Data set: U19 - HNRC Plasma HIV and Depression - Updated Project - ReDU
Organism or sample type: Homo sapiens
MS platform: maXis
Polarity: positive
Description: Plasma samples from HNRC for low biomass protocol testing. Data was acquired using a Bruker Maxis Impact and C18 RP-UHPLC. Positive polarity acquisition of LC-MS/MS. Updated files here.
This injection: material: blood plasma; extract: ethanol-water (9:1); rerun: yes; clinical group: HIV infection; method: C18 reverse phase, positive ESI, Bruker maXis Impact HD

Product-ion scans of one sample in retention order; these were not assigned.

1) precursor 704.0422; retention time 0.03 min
582.0240; 40
602.0206; 105
644.0090; 999
645.0142; 202
646.0104; 35

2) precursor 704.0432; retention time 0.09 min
84.0833; 30
84.9598; 42
582.0191; 30
602.0182; 79
644.0095; 999
645.0132; 100
685.9795; 44

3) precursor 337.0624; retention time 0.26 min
132.0033; 505
146.0192; 290
175.0456; 222
178.0089; 239
203.0771; 319
204.0247; 641
233.0508; 182
261.0491; 139
279.0567; 700
337.0619; 999

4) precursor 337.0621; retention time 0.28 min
132.0034; 460
146.0189; 455
160.0359; 186
169.0347; 437
175.0447; 231
178.0091; 323
203.0767; 333
204.0233; 602
279.0567; 790
337.0622; 999

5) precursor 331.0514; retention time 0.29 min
126.0289; 117
133.0317; 109
150.0615; 115
162.0559; 82
169.0351; 999
170.0371; 122
203.0547; 193
206.9831; 144
243.0048; 93
261.0164; 125

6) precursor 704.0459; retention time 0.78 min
602.0204; 152
622.0260; 46
644.0091; 999
645.0186; 130
646.0162; 54

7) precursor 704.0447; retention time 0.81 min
84.0812; 69
602.0288; 108
644.0068; 999
645.0123; 121
685.9817; 55

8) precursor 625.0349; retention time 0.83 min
393.9705; 23
455.9881; 21
475.9943; 25
477.9894; 48
540.0056; 121
558.0168; 38
622.0285; 999
623.0315; 196

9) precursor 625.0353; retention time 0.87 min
393.9714; 27
455.9874; 21
475.9939; 26
477.9902; 47
540.0062; 121
558.0150; 39
622.0288; 999
623.0317; 193

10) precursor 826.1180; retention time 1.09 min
146.0598; 24
188.0705; 364
189.0739; 34
205.0974; 122
206.0999; 24
622.0284; 999
623.0328; 136

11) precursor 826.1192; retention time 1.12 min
146.0602; 23
188.0710; 304
189.0747; 34
205.0967; 129
622.0285; 999
623.0312; 167

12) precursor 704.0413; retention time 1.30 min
84.0813; 37
602.0253; 65
622.0351; 44
644.0132; 999
645.0128; 100
646.0212; 59

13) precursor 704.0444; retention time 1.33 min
84.0823; 58
532.8283; 43
602.0239; 107
603.0199; 48
622.0301; 86
644.0093; 999
645.0150; 150

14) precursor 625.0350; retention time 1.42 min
393.9715; 28
475.9946; 27
477.9903; 44
540.0070; 121
558.0175; 40
622.0287; 999
623.0314; 189

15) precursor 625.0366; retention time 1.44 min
393.9708; 25
455.9886; 24
475.9945; 26
477.9899; 44
540.0062; 118
558.0186; 39
622.0287; 999
623.0320; 194

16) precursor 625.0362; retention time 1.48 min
393.9707; 29
455.9880; 24
475.9930; 29
477.9901; 55
540.0068; 126
558.0172; 38
622.0287; 999
623.0318; 178

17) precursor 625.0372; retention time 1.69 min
393.9710; 24
455.9884; 21
475.9936; 25
477.9891; 50
540.0062; 115
558.0175; 36
622.0287; 999
623.0319; 187

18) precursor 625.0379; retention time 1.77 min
393.9710; 22
455.9888; 23
475.9940; 25
477.9899; 44
540.0063; 116
558.0168; 37
622.0288; 999
623.0319; 195

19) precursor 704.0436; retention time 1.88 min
602.0228; 128
603.0300; 59
623.0282; 49
644.0103; 999
645.0078; 78

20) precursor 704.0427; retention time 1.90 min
602.0182; 117
644.0096; 999
645.0119; 206

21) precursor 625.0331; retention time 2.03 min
393.9706; 28
455.9876; 21
475.9942; 28
477.9896; 48
540.0063; 119
558.0178; 37
622.0287; 999
623.0319; 201

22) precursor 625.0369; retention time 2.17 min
393.9709; 25
455.9872; 23
475.9946; 28
477.9901; 43
540.0062; 122
558.0171; 42
622.0289; 999
623.0316; 197

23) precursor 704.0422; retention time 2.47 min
84.0819; 50
232.9867; 60
602.0201; 101
644.0093; 999
645.0173; 133
646.0172; 55

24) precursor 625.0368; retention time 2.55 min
393.9708; 23
413.9772; 20
455.9877; 25
475.9949; 27
477.9894; 46
540.0070; 109
558.0154; 37
622.0290; 999
623.0316; 194

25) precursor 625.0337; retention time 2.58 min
393.9708; 27
455.9871; 25
475.9938; 28
477.9900; 43
540.0068; 122
558.0168; 41
622.0292; 999
623.0316; 195

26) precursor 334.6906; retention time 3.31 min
86.0970; 270
110.0720; 999
152.0787; 99
223.1535; 122
225.1005; 172
234.1366; 119
248.1145; 132
260.1166; 200
278.1232; 137
296.1355; 357

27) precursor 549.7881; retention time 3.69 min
110.0717; 999
158.0918; 83
159.0925; 270
165.0773; 99
175.1183; 220
195.0889; 72
271.1766; 94
296.1519; 371
324.1441; 132
549.7885; 193

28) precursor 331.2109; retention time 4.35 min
120.0461; 52
131.0017; 70
211.0649; 80
214.9595; 66
227.1162; 75
241.1012; 72
247.0908; 75
255.1139; 253
329.1919; 58
331.2100; 999

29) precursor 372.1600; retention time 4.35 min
148.0506; 334
148.0870; 175
149.0537; 114
168.0821; 87
176.0819; 999
177.0835; 111
186.9613; 61
247.9304; 96
297.9908; 151
372.1615; 263

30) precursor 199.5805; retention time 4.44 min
113.1091; 322
139.0538; 999
140.9599; 294
158.9696; 515
176.9797; 465
178.0652; 514
183.0237; 932
184.0223; 318
187.0215; 367
196.0778; 301

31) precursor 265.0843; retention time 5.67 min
152.0610; 196
165.0726; 160
166.0758; 112
167.0855; 999
168.0896; 189
201.0804; 87
219.1238; 45

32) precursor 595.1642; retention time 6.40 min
437.2025; 62
593.2734; 49
593.3949; 106
595.1633; 999

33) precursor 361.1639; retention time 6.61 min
98.0066; 354
117.0713; 66
120.0810; 54
140.0527; 999
141.0557; 91
171.0956; 168
197.0747; 422
250.1604; 238
251.1640; 76
268.1504; 117

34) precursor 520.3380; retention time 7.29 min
176.0814; 420
180.1021; 476
196.0720; 726
222.0881; 999
226.1081; 439
240.0969; 691
258.1086; 728
482.3481; 255
502.3275; 312
520.3389; 466

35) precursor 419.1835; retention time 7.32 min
132.0786; 84
146.9839; 88
240.9770; 55
285.1101; 69
321.1404; 153
417.2372; 52
419.1828; 999

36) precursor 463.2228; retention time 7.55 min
124.9346; 26
131.0878; 29
158.9898; 21
176.9928; 25
180.9628; 24
269.2270; 29
287.2326; 30
385.3148; 22
461.2035; 999
463.2217; 140

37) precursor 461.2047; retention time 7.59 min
95.0860; 38
98.9851; 51
119.0870; 46
121.1005; 35
123.0812; 36
389.2130; 37
451.2101; 44
459.3050; 39
461.2044; 999

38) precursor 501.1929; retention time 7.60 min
192.9595; 146
228.9778; 149
337.2100; 229
355.2176; 117
433.2008; 105
441.2872; 188
442.2839; 126
455.1852; 253
473.1976; 999
474.2027; 230

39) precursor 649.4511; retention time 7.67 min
133.0837; 5
461.2022; 12
649.4504; 999

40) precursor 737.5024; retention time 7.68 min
268.9829; 37
439.2304; 37
461.2128; 33
467.1625; 36
477.3250; 52
644.0206; 35
737.5035; 999

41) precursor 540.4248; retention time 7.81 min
81.0684; 76
102.0937; 67
123.1170; 258
274.1005; 52
283.2655; 423
284.2668; 73
300.2951; 51
340.3213; 999
341.3246; 343
540.4258; 299

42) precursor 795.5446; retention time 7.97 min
437.2055; 27
795.5444; 999

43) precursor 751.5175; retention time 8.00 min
283.0124; 9
491.3730; 10
493.3929; 42
749.3815; 13
751.5176; 999

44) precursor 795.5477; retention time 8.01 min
181.0831; 54
393.2372; 39
795.5425; 999

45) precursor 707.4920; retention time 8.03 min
707.4913; 999

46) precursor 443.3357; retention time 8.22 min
93.0704; 28
131.0832; 21
135.1217; 26
176.9904; 34
441.2388; 115
443.3341; 999

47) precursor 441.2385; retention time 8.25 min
80.9483; 228
98.9875; 233
145.1019; 265
155.0122; 310
176.9921; 617
319.2146; 203
341.3040; 796
342.3068; 350
405.3434; 196
441.2411; 999

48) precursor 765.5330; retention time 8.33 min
437.2053; 17
765.5350; 999

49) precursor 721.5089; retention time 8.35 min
721.3848; 18
721.5071; 999
721.6508; 8

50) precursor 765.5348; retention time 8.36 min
283.0256; 41
419.2091; 37
507.4140; 97
508.4132; 40
765.5342; 999

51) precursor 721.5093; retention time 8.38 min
389.2305; 19
721.5093; 999

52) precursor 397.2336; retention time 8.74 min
184.8875; 60
287.1228; 52
325.2108; 999
326.2120; 212
379.3093; 48
397.2339; 688

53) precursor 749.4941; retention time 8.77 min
325.2119; 109
397.2329; 999
398.2374; 230
399.2390; 34

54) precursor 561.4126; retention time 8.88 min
137.0966; 28
281.1719; 49
337.2388; 84
339.2481; 34
443.2791; 24
525.3017; 27
527.3088; 25
559.1298; 260
559.4176; 162
561.4130; 999

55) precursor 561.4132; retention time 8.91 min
89.0538; 28
133.0841; 48
281.1730; 36
283.1903; 37
337.2340; 27
339.2538; 87
543.4026; 34
559.1321; 999
559.4106; 142
561.4145; 517

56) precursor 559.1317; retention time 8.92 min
223.0639; 48
225.0609; 33
227.0381; 35
281.1718; 48
339.2474; 38
355.0674; 40
356.0674; 32
357.0636; 68
557.3806; 32
559.1321; 999

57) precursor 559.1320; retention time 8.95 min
223.0591; 44
225.0513; 52
281.1732; 68
301.0598; 67
339.2495; 78
355.0659; 76
357.0677; 56
423.2470; 45
557.3822; 72
559.1316; 999

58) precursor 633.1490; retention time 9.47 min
223.0616; 57
299.0603; 40
300.0655; 39
301.0682; 34
355.0680; 72
356.0697; 49
357.0679; 135
358.0662; 44
361.0299; 40
633.1497; 999

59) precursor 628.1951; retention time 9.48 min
223.0637; 597
225.0435; 254
281.0491; 166
285.0098; 330
299.0612; 472
355.0698; 999
356.0706; 389
357.0680; 207
359.0301; 269
371.1000; 213

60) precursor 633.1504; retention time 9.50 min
223.0632; 50
224.0660; 39
225.0592; 48
287.0086; 34
299.0642; 36
355.0715; 57
356.0675; 31
357.0668; 93
358.0706; 44
633.1506; 999
